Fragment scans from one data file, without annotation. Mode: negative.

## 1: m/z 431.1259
59.0110 ... 100 / 61.9856 ... 4 / 125.0310 ... 4 / 147.0404 ... 4 / 149.0102 ... 2 / 157.0259 ... 2 / 165.0496 ... 4 / 223.0304 ... 4 / 283.0840 ... 2 / 283.2611 ... 28 / 305.0805 ... 49 / 431.1247 ... 2

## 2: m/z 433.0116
59.0100 ... 100 / 61.9846 ... 32 / 68.9919 ... 16 / 96.9548 ... 16 / 121.0225 ... 16 / 149.0068 ... 16 / 165.0352 ... 32 / 213.1786 ... 16 / 227.1983 ... 79 / 227.2153 ... 16 / 236.0982 ... 16 / 241.2132 ... 16 / 255.2282 ... 16 / 267.2207 ... 16 / 284.9709 ... 79 / 284.9946 ... 32 / 295.1858 ... 16 / 297.2335 ... 16 / 337.2720 ... 16 / 382.0742 ... 16 / 389.2183 ... 16 / 415.3171 ... 93

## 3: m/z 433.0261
44.9950 ... 5 / 59.0121 ... 100 / 61.9856 ... 18 / 89.0189 ... 5 / 121.9920 ... 5 / 124.0383 ... 5 / 136.9834 ... 9 / 149.0049 ... 9 / 154.0250 ... 23 / 165.0008 ... 18 / 165.0422 ... 5 / 183.0210 ... 5 / 194.0467 ... 5 / 197.0287 ... 56 / 241.0691 ... 5 / 252.9646 ... 5 / 255.2368 ... 5 / 270.9718 ... 9 / 324.9944 ... 5 / 325.1766 ... 5 / 357.0161 ... 9 / 373.0529 ... 5

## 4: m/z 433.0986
59.0109 ... 100 / 78.9545 ... 20 / 96.9628 ... 20 / 154.9666 ... 40 / 155.0312 ... 20 / 185.0478 ... 20 / 195.1327 ... 20 / 221.1064 ... 20 / 225.0227 ... 20 / 234.9091 ... 20 / 241.0013 ... 20 / 247.0921 ... 20 / 282.9653 ... 40 / 309.0946 ... 20 / 327.1044 ... 40 / 345.0844 ... 20 / 352.8684 ... 40 / 353.0793 ... 20 / 371.0904 ... 61 / 378.8440 ... 20 / 378.8659 ... 40 / 396.8524 ... 61

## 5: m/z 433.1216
59.0121 ... 46 / 61.0141 ... 11 / 127.0471 ... 17 / 145.0599 ... 100 / 165.0423 ... 6 / 204.0220 ... 6 / 205.0292 ... 6 / 243.0907 ... 6 / 255.0914 ... 22 / 263.0992 ... 17 / 283.0815 ... 11

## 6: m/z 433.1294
59.0110 ... 48 / 78.9557 ... 100 / 96.9559 ... 5 / 96.9670 ... 10 / 138.9691 ... 5 / 148.9619 ... 16 / 156.9377 ... 16 / 166.9690 ... 67 / 208.9224 ... 5 / 223.0299 ... 5 / 226.9357 ... 5 / 265.1462 ... 21 / 357.0077 ... 5

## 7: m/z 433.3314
59.0110 ... 100 / 60.9900 ... 4 / 61.9856 ... 12 / 94.9783 ... 4 / 108.0179 ... 4 / 135.9819 ... 4 / 146.9620 ... 4 / 151.0102 ... 4 / 165.0386 ... 4 / 182.0429 ... 4 / 223.0301 ... 4 / 267.1194 ... 4 / 283.2560 ... 4 / 317.8785 ... 4 / 337.2046 ... 4 / 340.9869 ... 4 / 357.0187 ... 8 / 361.8918 ... 4 / 361.9078 ... 4 / 373.0664 ... 4 / 397.8260 ... 4 / 415.3308 ... 8

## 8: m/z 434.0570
45.9914 ... 40 / 59.0121 ... 100 / 61.9833 ... 80 / 96.9546 ... 20 / 126.9015 ... 40 / 149.0065 ... 40 / 165.0349 ... 20 / 166.0403 ... 40 / 278.1760 ... 20 / 281.1322 ... 20 / 296.1405 ... 20 / 318.8821 ... 20 / 319.9127 ... 40 / 325.1738 ... 20 / 325.1890 ... 20 / 361.8942 ... 40 / 413.2030 ... 20 / 434.0593 ... 100

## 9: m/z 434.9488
59.0089 ... 100 / 188.9369 ... 100 / 270.9350 ... 100

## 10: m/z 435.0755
59.0109 ... 100 / 173.0327 ... 34 / 180.0189 ... 17 / 195.0502 ... 90 / 254.2868 ... 17 / 255.0928 ... 93 / 282.9461 ... 17

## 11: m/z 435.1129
59.0110 ... 41 / 89.0203 ... 27 / 135.0282 ... 27 / 161.0350 ... 14 / 176.0322 ... 54 / 203.0252 ... 14 / 251.0739 ... 100 / 274.8752 ... 14 / 318.8777 ... 14 / 339.1891 ... 27 / 339.3157 ... 14 / 362.8964 ... 27 / 363.0702 ... 14 / 363.0942 ... 68 / 374.8358 ... 14

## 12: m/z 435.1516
59.0100 ... 8 / 173.0316 ... 3 / 212.0863 ... 3 / 255.0872 ... 100 / 339.1972 ... 4

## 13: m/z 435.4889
106.9182 ... 33 / 110.8932 ... 67 / 123.9476 ... 33 / 135.0297 ... 100 / 140.9676 ... 67 / 142.9703 ... 67 / 171.0033 ... 100 / 172.9887 ... 33 / 191.9960 ... 33 / 193.9723 ... 67 / 195.9685 ... 33 / 248.9748 ... 33 / 319.8826 ... 33 / 339.1910 ... 67 / 339.2143 ... 33 / 361.8969 ... 67 / 363.8880 ... 33

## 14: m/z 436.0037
78.9559 ... 100 / 136.9622 ... 25 / 154.9686 ... 72 / 258.0398 ... 38 / 335.8948 ... 13 / 339.8766 ... 13 / 340.1871 ... 13 / 399.9391 ... 13

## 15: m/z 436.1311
88.0367 ... 8 / 130.0486 ... 100 / 283.0976 ... 23

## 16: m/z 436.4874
59.0098 ... 100 / 70.9420 ... 67 / 87.9708 ... 67 / 123.9489 ... 67 / 125.9437 ... 67 / 140.9673 ... 67 / 142.9751 ... 100 / 144.9665 ... 33 / 193.9759 ... 67 / 195.9741 ... 67 / 197.9668 ... 33 / 248.9744 ... 100 / 250.9775 ... 33 / 256.1112 ... 33

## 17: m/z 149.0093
59.9653 ... 26 / 74.9876 ... 100 / 75.9602 ... 3 / 78.9544 ... 8 / 92.0221 ... 5 / 118.9597 ... 4 / 132.9751 ... 7

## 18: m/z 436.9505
59.0077 ... 22 / 61.0052 ... 6 / 78.9558 ... 6 / 96.9573 ... 22 / 96.9698 ... 22 / 103.0001 ... 6 / 115.0009 ... 22 / 133.0140 ... 11 / 135.9720 ... 6 / 153.9901 ... 6 / 158.0117 ... 11 / 159.0079 ... 100 / 168.9874 ... 6 / 174.9650 ... 6 / 224.9407 ... 11 / 231.9681 ... 11 / 236.9845 ... 11 / 258.9236 ... 11 / 302.8466 ... 11 / 302.9271 ... 17 / 340.8726 ... 22 / 358.8871 ... 11

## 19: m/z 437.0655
59.0132 ... 100 / 60.0122 ... 15 / 61.9856 ... 46 / 110.0293 ... 15 / 140.0099 ... 15 / 153.0429 ... 46 / 160.0377 ... 15 / 165.0387 ... 46 / 165.0513 ... 31 / 166.0550 ... 15 / 168.0642 ... 15 / 168.9713 ... 15 / 187.0344 ... 15 / 197.0859 ... 15 / 218.0278 ... 15 / 218.0651 ... 15 / 232.9182 ... 15 / 240.0095 ... 15 / 283.0082 ... 31 / 283.0295 ... 31 / 311.1755 ... 15 / 318.8875 ... 31

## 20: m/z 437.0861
59.0088 ... 69 / 78.9557 ... 100 / 158.9176 ... 17 / 198.9988 ... 17 / 241.0732 ... 34 / 255.0774 ... 17 / 283.0243 ... 17 / 318.8820 ... 17 / 340.8699 ... 51 / 358.8791 ... 17 / 392.0152 ... 17 / 400.8311 ... 17

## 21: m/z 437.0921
59.0111 ... 24 / 114.9997 ... 8 / 135.0283 ... 16 / 145.0533 ... 16 / 159.0295 ... 8 / 160.0360 ... 16 / 173.0149 ... 8 / 188.0472 ... 100 / 204.0281 ... 16 / 232.0307 ... 8 / 255.0960 ... 16 / 256.0829 ... 8 / 257.0898 ... 8 / 257.1078 ... 8 / 263.0971 ... 16 / 267.0717 ... 62 / 318.8854 ... 8

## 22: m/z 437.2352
59.0109 ... 6 / 96.9573 ... 25 / 126.9014 ... 15 / 242.9808 ... 3 / 297.1479 ... 3 / 339.2063 ... 6 / 340.1992 ... 6 / 341.1859 ... 6 / 341.1963 ... 12 / 419.1934 ... 3 / 437.2363 ... 100

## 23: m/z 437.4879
59.0098 ... 51 / 127.9355 ... 51 / 140.9691 ... 51 / 142.9668 ... 100 / 193.9780 ... 100 / 195.9762 ... 100 / 197.9788 ... 100 / 246.9817 ... 51 / 311.1650 ... 51

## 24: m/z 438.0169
70.9422 ... 41 / 87.9684 ... 20 / 92.9222 ... 20 / 94.9223 ... 41 / 123.9446 ... 20 / 134.0421 ... 41 / 135.0250 ... 20 / 140.9711 ... 61 / 142.9671 ... 20 / 150.0515 ... 41 / 169.0023 ... 20 / 171.0036 ... 100 / 173.0000 ... 41 / 193.9862 ... 20 / 194.0331 ... 41 / 194.0429 ... 61 / 194.0585 ... 20 / 208.9775 ... 20 / 319.8806 ... 20 / 363.8859 ... 20

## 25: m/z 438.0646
143.0408 ... 33 / 159.0080 ... 33 / 159.9985 ... 33 / 209.0484 ... 33 / 225.0482 ... 67 / 253.0427 ... 100 / 259.0389 ... 33 / 272.0838 ... 100 / 272.0953 ... 67 / 287.1108 ... 33 / 341.8605 ... 67 / 359.8821 ... 33

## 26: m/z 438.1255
42.9961 ... 4 / 45.9904 ... 4 / 59.0131 ... 11 / 61.9855 ... 100 / 119.9427 ... 4 / 176.0301 ... 4 / 188.0468 ... 4 / 220.0209 ... 4 / 254.9095 ... 7 / 256.0847 ... 4 / 256.9565 ... 4 / 258.0890 ... 7 / 258.9124 ... 4 / 258.9236 ... 4 / 262.1779 ... 4 / 267.0757 ... 11 / 274.8725 ... 4 / 275.8783 ... 11 / 318.8797 ... 7 / 337.9107 ... 7 / 340.8650 ... 7 / 341.8630 ... 11

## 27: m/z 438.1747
59.0099 ... 5 / 88.0368 ... 8 / 115.0807 ... 3 / 147.0299 ... 3 / 173.0330 ... 43 / 192.0485 ... 100 / 201.0825 ... 16 / 216.1279 ... 3 / 216.9951 ... 3 / 217.0261 ... 11 / 217.0364 ... 3 / 223.0635 ... 5 / 236.0805 ... 57

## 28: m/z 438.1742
59.0121 ... 4 / 88.0408 ... 7 / 115.0853 ... 5 / 192.0526 ... 100 / 201.0867 ... 21 / 223.0679 ... 5 / 236.0764 ... 41

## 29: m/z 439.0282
59.0109 ... 80 / 61.9866 ... 40 / 96.9587 ... 20 / 113.0175 ... 20 / 125.0324 ... 100 / 147.0469 ... 40 / 148.0422 ... 20 / 154.9387 ... 20 / 165.0493 ... 80 / 166.0530 ... 40 / 167.0507 ... 20 / 193.0336 ... 20 / 198.9554 ... 40 / 276.9677 ... 20 / 283.2583 ... 20 / 294.8793 ... 20 / 294.9709 ... 80 / 312.1784 ... 20 / 312.9796 ... 20 / 313.1584 ... 20 / 403.0142 ... 20 / 421.0143 ... 20

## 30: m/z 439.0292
41.9956 ... 4 / 59.0111 ... 23 / 61.9845 ... 8 / 61.9900 ... 4 / 79.9539 ... 8 / 80.9619 ... 4 / 87.0379 ... 4 / 91.0197 ... 4 / 125.0294 ... 27 / 147.0420 ... 8 / 148.0355 ... 4 / 150.0257 ... 4 / 165.0495 ... 21 / 165.0604 ... 13 / 167.0545 ... 4 / 181.0128 ... 100 / 205.1498 ... 4 / 283.0862 ... 8 / 294.9711 ... 17 / 313.1636 ... 8 / 313.1785 ... 8 / 313.2381 ... 8

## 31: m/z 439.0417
59.0109 ... 11 / 61.9855 ... 4 / 79.9536 ... 7 / 94.9781 ... 100 / 99.9979 ... 4 / 135.0295 ... 4 / 136.0291 ... 4 / 149.0320 ... 4 / 153.0373 ... 4 / 155.0241 ... 7 / 180.0716 ... 4 / 224.0659 ... 17 / 256.0326 ... 4 / 362.9140 ... 4 / 384.8780 ... 4

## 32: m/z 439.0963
59.0100 ... 19 / 74.0214 ... 15 / 78.9558 ... 7 / 128.0310 ... 80 / 143.0459 ... 96 / 146.0433 ... 12 / 153.0620 ... 30 / 160.0057 ... 32 / 169.0606 ... 16 / 175.0172 ... 16 / 177.0313 ... 8 / 179.0456 ... 36 / 197.0524 ... 27 / 203.0491 ... 9 / 210.0863 ... 36 / 254.0749 ... 55 / 265.1466 ... 20 / 272.0862 ... 100 / 286.0445 ... 12 / 288.0650 ... 17 / 304.0616 ... 54 / 306.0735 ... 74

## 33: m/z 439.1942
59.0088 ... 29 / 88.0355 ... 38 / 146.0771 ... 10 / 173.0238 ... 10 / 173.0330 ... 19 / 174.0088 ... 10 / 174.0477 ... 38 / 217.0303 ... 10 / 218.0049 ... 10 / 218.0194 ... 10 / 218.0318 ... 19 / 218.1043 ... 100 / 218.1209 ... 19 / 296.8872 ... 10 / 320.8822 ... 10 / 338.8553 ... 10 / 338.9044 ... 10

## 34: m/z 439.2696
59.0109 ... 50 / 101.0205 ... 25 / 205.1533 ... 100

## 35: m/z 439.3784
41.9964 ... 76 / 59.0098 ... 76 / 61.9854 ... 76 / 83.0464 ... 76 / 112.9800 ... 25 / 113.0188 ... 25 / 137.9304 ... 25 / 140.0360 ... 25 / 165.0525 ... 25 / 167.0557 ... 76 / 184.0392 ... 51 / 211.0343 ... 25 / 227.0346 ... 100 / 248.0784 ... 25 / 255.2316 ... 25 / 283.2669 ... 76 / 367.1086 ... 25

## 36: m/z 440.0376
78.9557 ... 27 / 133.0123 ... 7 / 150.0409 ... 7 / 158.9264 ... 7 / 172.9369 ... 100 / 190.9475 ... 7 / 256.9563 ... 7 / 288.9843 ... 14 / 346.0518 ... 14 / 408.0115 ... 21 / 440.0365 ... 34

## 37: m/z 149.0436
59.0110 ... 5 / 59.9643 ... 30 / 63.9864 ... 3 / 74.9877 ... 100 / 76.9664 ... 5 / 91.0129 ... 3 / 92.0236 ... 5 / 94.0317 ... 3 / 116.9425 ... 3 / 118.9614 ... 7 / 128.9900 ... 3 / 132.9736 ... 7

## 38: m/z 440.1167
59.0088 ... 12 / 72.0061 ... 72 / 86.0042 ... 6 / 87.0169 ... 12 / 88.0196 ... 23 / 114.9814 ... 28 / 119.0287 ... 6 / 130.0486 ... 12 / 132.0111 ... 100 / 175.0375 ... 6 / 192.0426 ... 6 / 219.0377 ... 12 / 236.0783 ... 6 / 284.0521 ... 6 / 336.0280 ... 6 / 421.9819 ... 6 / 422.0049 ... 17

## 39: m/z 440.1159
70.9955 ... 6 / 72.0074 ... 28 / 87.0171 ... 6 / 88.0211 ... 6 / 88.0356 ... 11 / 114.9801 ... 22 / 114.9877 ... 11 / 117.9752 ... 11 / 130.0457 ... 11 / 131.0604 ... 6 / 132.0114 ... 100 / 165.9992 ... 6 / 175.0490 ... 11 / 192.0489 ... 11 / 219.0257 ... 6 / 236.0745 ... 6 / 284.0457 ... 6 / 421.9915 ... 11 / 422.0002 ... 6

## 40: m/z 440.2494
43.0164 ... 21 / 58.0248 ... 5 / 59.0111 ... 7 / 60.0416 ... 12 / 61.0262 ... 32 / 87.0458 ... 5 / 99.0381 ... 12 / 104.0682 ... 23 / 105.0538 ... 7 / 143.0327 ... 100 / 149.0805 ... 2 / 187.0232 ... 2 / 192.0489 ... 5 / 237.1407 ... 2 / 252.0198 ... 2 / 252.0688 ... 5 / 440.2442 ... 29

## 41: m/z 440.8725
42.0002 ... 2 / 42.9971 ... 62 / 59.0089 ... 5 / 72.0073 ... 7 / 114.9815 ... 2 / 132.0112 ... 10 / 258.9148 ... 10 / 267.0438 ... 5 / 282.9609 ... 12 / 302.9299 ... 15 / 318.8849 ... 5 / 326.9627 ... 17 / 342.9172 ... 10 / 342.9354 ... 5 / 360.9370 ... 60 / 361.9399 ... 5 / 378.8554 ... 7 / 386.9321 ... 100 / 396.8669 ... 7 / 404.9403 ... 7 / 404.9572 ... 10 / 422.8531 ... 58

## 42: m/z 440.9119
59.0088 ... 12 / 78.9532 ... 49 / 96.9684 ... 62 / 129.0329 ... 25 / 146.0397 ... 12 / 165.0565 ... 12 / 168.9856 ... 38 / 168.9947 ... 12 / 174.9446 ... 65 / 175.0448 ... 12 / 176.0523 ... 12 / 178.8839 ... 25 / 212.9549 ... 12 / 252.9844 ... 25 / 294.0749 ... 25 / 311.0934 ... 25 / 312.0939 ... 100 / 350.8788 ... 38 / 379.1308 ... 25 / 379.1418 ... 38 / 397.1431 ... 49 / 423.1238 ... 25

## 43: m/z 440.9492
59.0089 ... 100 / 154.0077 ... 51 / 194.9390 ... 100 / 258.9216 ... 51

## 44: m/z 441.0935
42.9980 ... 31 / 59.0099 ... 42 / 72.0073 ... 21 / 78.9545 ... 31 / 96.9656 ... 31 / 132.0111 ... 31 / 134.0191 ... 31 / 143.0475 ... 31 / 160.0055 ... 21 / 176.9284 ... 21 / 197.0522 ... 21 / 205.9863 ... 21 / 210.0861 ... 21 / 254.0724 ... 21 / 258.9123 ... 21 / 267.0436 ... 21 / 272.0906 ... 31 / 302.9297 ... 31 / 308.0695 ... 42 / 360.9314 ... 60 / 386.9263 ... 100 / 422.8672 ... 31

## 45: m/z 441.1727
55.0136 ... 2 / 55.0198 ... 2 / 58.0247 ... 2 / 59.0121 ... 53 / 71.0095 ... 2 / 83.0096 ... 8 / 89.0216 ... 31 / 100.0373 ... 15 / 101.0206 ... 35 / 119.0318 ... 100 / 133.0076 ... 4 / 142.0525 ... 18 / 160.0393 ... 6 / 204.0318 ... 9 / 220.0813 ... 4

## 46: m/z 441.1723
55.0136 ... 2 / 55.0198 ... 2 / 58.0247 ... 2 / 59.0121 ... 53 / 71.0095 ... 2 / 83.0096 ... 8 / 89.0216 ... 31 / 100.0373 ... 15 / 101.0206 ... 35 / 119.0318 ... 100 / 133.0076 ... 4 / 142.0525 ... 18 / 160.0393 ... 6 / 204.0318 ... 9 / 220.0813 ... 4

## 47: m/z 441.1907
59.0110 ... 13 / 78.9545 ... 4 / 96.9518 ... 4 / 96.9684 ... 4 / 132.0224 ... 4 / 175.0394 ... 9 / 264.3155 ... 4 / 265.1441 ... 100

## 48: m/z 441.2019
59.0108 ... 36 / 61.9832 ... 14 / 73.0226 ... 3 / 85.0245 ... 3 / 96.9613 ... 6 / 115.0699 ... 3 / 146.9615 ... 3 / 172.9476 ... 3 / 193.0740 ... 3 / 199.1608 ... 3 / 236.1014 ... 3 / 255.2293 ... 6 / 261.0177 ... 3 / 282.9577 ... 6 / 283.2575 ... 6 / 309.2223 ... 3 / 340.1884 ... 3 / 360.9411 ... 6 / 361.8933 ... 3 / 384.1320 ... 9 / 386.9308 ... 9 / 441.1962 ... 100

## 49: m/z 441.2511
59.0099 ... 14 / 61.9844 ... 9 / 96.9546 ... 14 / 96.9615 ... 5 / 126.9015 ... 100 / 282.9488 ... 5 / 282.9606 ... 5 / 294.1519 ... 5 / 297.1530 ... 9 / 313.0042 ... 5 / 313.0167 ... 5 / 367.1550 ... 5 / 381.3606 ... 5 / 381.3852 ... 5 / 386.9234 ... 5 / 395.3948 ... 9

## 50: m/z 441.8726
42.9980 ... 15 / 59.0099 ... 4 / 78.9546 ... 4 / 134.0192 ... 4 / 158.9213 ... 4 / 258.9170 ... 4 / 259.9113 ... 4 / 275.8761 ... 4 / 282.9467 ... 4 / 283.9529 ... 8 / 302.9249 ... 4 / 303.9245 ... 19 / 327.9655 ... 8 / 343.9129 ... 4 / 344.0404 ... 4 / 361.9398 ... 36 / 362.9388 ... 8 / 379.8582 ... 8 / 387.9317 ... 49 / 397.8680 ... 8 / 423.8662 ... 100 / 423.9008 ... 8

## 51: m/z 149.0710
43.0136 ... 20 / 59.0099 ... 100 / 59.9654 ... 20 / 74.9889 ... 60 / 76.9676 ... 20 / 89.0176 ... 20 / 89.0229 ... 20 / 92.0222 ... 20 / 121.0223 ... 20

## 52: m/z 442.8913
59.0110 ... 61 / 78.9557 ... 100 / 96.9697 ... 16 / 136.9619 ... 16 / 148.9602 ... 47 / 154.9718 ... 47 / 166.9744 ... 77 / 286.9084 ... 16 / 326.9039 ... 31 / 347.0314 ... 31 / 347.0497 ... 16 / 406.8760 ... 47

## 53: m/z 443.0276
59.0099 ... 8 / 78.9546 ... 32 / 96.9671 ... 28 / 135.0249 ... 6 / 150.9792 ... 4 / 210.9984 ... 10 / 347.0399 ... 100 / 347.0712 ... 10 / 351.0030 ... 2 / 362.8615 ... 4 / 380.8682 ... 2 / 388.9136 ... 2 / 406.9504 ... 2 / 424.8463 ... 2 / 424.8781 ... 4

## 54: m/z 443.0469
59.0099 ... 45 / 78.9570 ... 100 / 96.9629 ... 96 / 184.0015 ... 99 / 258.0348 ... 15 / 286.9037 ... 15 / 347.0262 ... 30 / 347.0445 ... 30

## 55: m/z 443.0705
42.9952 ... 5 / 59.0098 ... 46 / 78.9544 ... 25 / 96.0077 ... 10 / 96.9655 ... 54 / 128.0292 ... 44 / 132.0077 ... 5 / 135.0263 ... 5 / 146.0413 ... 10 / 182.0445 ... 20 / 190.9649 ... 5 / 211.0040 ... 15 / 226.0318 ... 5 / 226.0487 ... 5 / 285.0647 ... 25 / 347.0416 ... 100 / 362.9301 ... 5 / 424.8568 ... 5

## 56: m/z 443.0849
59.0100 ... 88 / 92.9263 ... 32 / 116.0023 ... 16 / 135.0266 ... 100 / 171.0054 ... 64 / 282.9517 ... 16

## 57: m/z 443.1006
59.0120 ... 66 / 88.0419 ... 34 / 115.0851 ... 66 / 201.0863 ... 100 / 203.0887 ... 34

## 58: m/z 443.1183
59.0100 ... 39 / 61.9823 ... 4 / 147.0234 ... 4 / 190.0321 ... 100 / 192.0508 ... 17 / 252.0709 ... 8 / 255.2260 ... 8 / 355.1581 ... 4

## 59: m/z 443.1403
59.0121 ... 100 / 110.0352 ... 29 / 178.0727 ... 15 / 200.0477 ... 7 / 235.0258 ... 15 / 258.9196 ... 7 / 274.8870 ... 7 / 310.1100 ... 88 / 325.1822 ... 7 / 352.9142 ... 15 / 388.8780 ... 7 / 388.9223 ... 7

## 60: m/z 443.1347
59.0120 ... 66 / 88.0419 ... 34 / 115.0851 ... 66 / 201.0863 ... 100 / 203.0887 ... 34
